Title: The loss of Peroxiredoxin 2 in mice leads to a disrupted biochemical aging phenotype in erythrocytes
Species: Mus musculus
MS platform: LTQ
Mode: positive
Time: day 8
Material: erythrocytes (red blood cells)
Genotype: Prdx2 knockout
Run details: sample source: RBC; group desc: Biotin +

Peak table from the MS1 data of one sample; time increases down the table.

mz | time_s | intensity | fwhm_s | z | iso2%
612.9 | 39 | 6.9e3 | 2 | - | -
830.5 | 39 | 6.8e3 | 2 | - | -
246.2 | 39 | 6.3e4 | 2 | - | -
143.1 | 39 | 5.3e4 | 2 | - | -
197.1 | 39 | 4.7e4 | 2 | - | -
316.9 | 39 | 3.7e4 | 3 | - | -
198.2 | 39 | 3.6e4 | 2 | - | -
164.1 | 39 | 3.6e4 | 2 | - | -
156.2 | 39 | 3.2e4 | 2 | - | -
332.8 | 39 | 3.2e4 | 1 | - | -
399.1 | 39 | 3.1e4 | 1 | - | -
219.1 | 39 | 3.0e4 | 5 | - | -
161.1 | 39 | 2.8e4 | 2 | - | -
265.0 | 39 | 2.6e4 | 2 | - | -
233.0 | 39 | 2.6e4 | 2 | - | -
249.0 | 39 | 2.5e4 | 2 | 1 | -
384.9 | 39 | 2.4e4 | 2 | - | -
183.1 | 39 | 1.9e4 | 6 | - | -
128.1 | 39 | 1.9e4 | 2 | - | -
348.8 | 39 | 1.8e4 | 2 | - | -
256.9 | 39 | 1.8e4 | 4 | - | -
263.0 | 39 | 1.8e4 | 2 | - | -
568.7 | 39 | 1.6e4 | 2 | - | -
458.5 | 39 | 1.5e4 | 3 | - | -
238.1 | 39 | 1.4e4 | 2 | - | -
402.8 | 39 | 1.4e4 | 1 | - | -
444.8 | 39 | 1.3e4 | 4 | - | -
235.0 | 39 | 1.3e4 | 2 | - | -
253.1 | 39 | 1.3e4 | 2 | - | -
375.2 | 39 | 1.3e4 | 2 | - | -
386.9 | 39 | 1.2e4 | 2 | - | -
304.9 | 39 | 1.2e4 | 1 | - | -
323.1 | 39 | 1.1e4 | 2 | - | -
218.1 | 39 | 1.0e4 | 6 | - | -
575.8 | 39 | 1.0e4 | 2 | - | -
303.0 | 39 | 1.0e4 | 4 | - | -
292.2 | 39 | 9.4e3 | 3 | - | -
504.7 | 39 | 9.3e3 | 4 | - | -
234.1 | 39 | 9.2e3 | 3 | - | -
272.0 | 39 | 9.2e3 | 3 | - | -
519.9 | 39 | 8.5e3 | 2 | - | -
252.2 | 39 | 8.3e3 | 2 | - | -
475.8 | 39 | 7.9e3 | 2 | - | -
273.1 | 39 | 7.9e3 | 5 | - | -
592.7 | 39 | 7.2e3 | 2 | - | -
297.1 | 39 | 6.9e3 | 9 | - | -
121.1 | 40 | 6.7e4 | 2 | - | -
134.1 | 40 | 4.3e4 | 2 | - | -
292.9 | 40 | 1.9e4 | 5 | - | -
113.1 | 40 | 1.7e4 | 2 | - | -
330.0 | 40 | 1.4e4 | 2 | - | -
321.0 | 40 | 1.1e4 | 3 | - | -
241.1 | 40 | 1.1e4 | 3 | - | -
419.1 | 40 | 1.1e4 | 2 | - | -
331.0 | 40 | 8.2e3 | 3 | - | -
131.0 | 40 | 5.8e4 | 4 | - | -
126.1 | 40 | 3.8e4 | 2 | - | -
216.1 | 40 | 3.1e4 | 2 | - | -
224.1 | 40 | 1.9e4 | 3 | - | -
345.9 | 40 | 1.5e4 | 1 | - | -
215.1 | 40 | 1.4e4 | 10 | - | -
427.8 | 40 | 1.2e4 | 3 | - | -
319.2 | 40 | 8.2e3 | 3 | - | -
117.0 | 40 | 5.7e4 | 5 | - | -
209.1 | 40 | 3.9e4 | 4 | - | -
383.8 | 40 | 3.7e4 | 2 | - | -
225.1 | 40 | 3.3e4 | 2 | - | -
307.9 | 40 | 2.9e4 | 2 | - | -
228.1 | 40 | 2.3e4 | 3 | - | -
309.1 | 40 | 2.2e4 | 2 | - | -
383.1 | 40 | 2.0e4 | 2 | - | -
212.2 | 40 | 1.1e4 | 5 | - | -
302.4 | 40 | 8.8e3 | 2 | - | -
268.1 | 41 | 6.6e4 | 2 | - | -
120.2 | 41 | 6.3e4 | 2 | - | -
396.1 | 41 | 5.9e4 | 26 | - | -
277.1 | 41 | 4.7e4 | 2 | - | -
472.2 | 41 | 4.4e4 | 3 | - | -
472.8 | 41 | 4.3e4 | 2 | - | -
184.1 | 41 | 2.3e4 | 4 | - | -
306.9 | 41 | 1.7e4 | 3 | - | -
130.3 | 41 | 1.5e4 | 9 | - | -
188.0 | 41 | 5.2e4 | 3 | - | -
338.2 | 41 | 4.0e4 | 2 | - | -
360.0 | 41 | 1.4e4 | 2 | - | -
204.2 | 42 | 4.8e4 | 4 | - | -
187.1 | 42 | 4.5e4 | 4 | - | -
220.0 | 42 | 4.4e4 | 2 | - | -
248.1 | 42 | 4.3e4 | 2 | - | -
193.1 | 42 | 3.6e4 | 2 | - | -
355.3 | 42 | 2.5e4 | 2 | - | -
471.7 | 42 | 2.4e4 | 3 | - | -
267.2 | 42 | 1.1e4 | 4 | - | -
337.1 | 42 | 1.1e4 | 3 | - | -
201.3 | 42 | 6.0e4 | 3 | - | -
121.1 | 42 | 4.2e4 | 3 | - | -
114.2 | 42 | 4.2e4 | 2 | - | -
284.3 | 42 | 3.0e4 | 4 | - | -
221.1 | 42 | 1.5e4 | 6 | - | -
372.1 | 42 | 8.8e3 | 3 | - | -
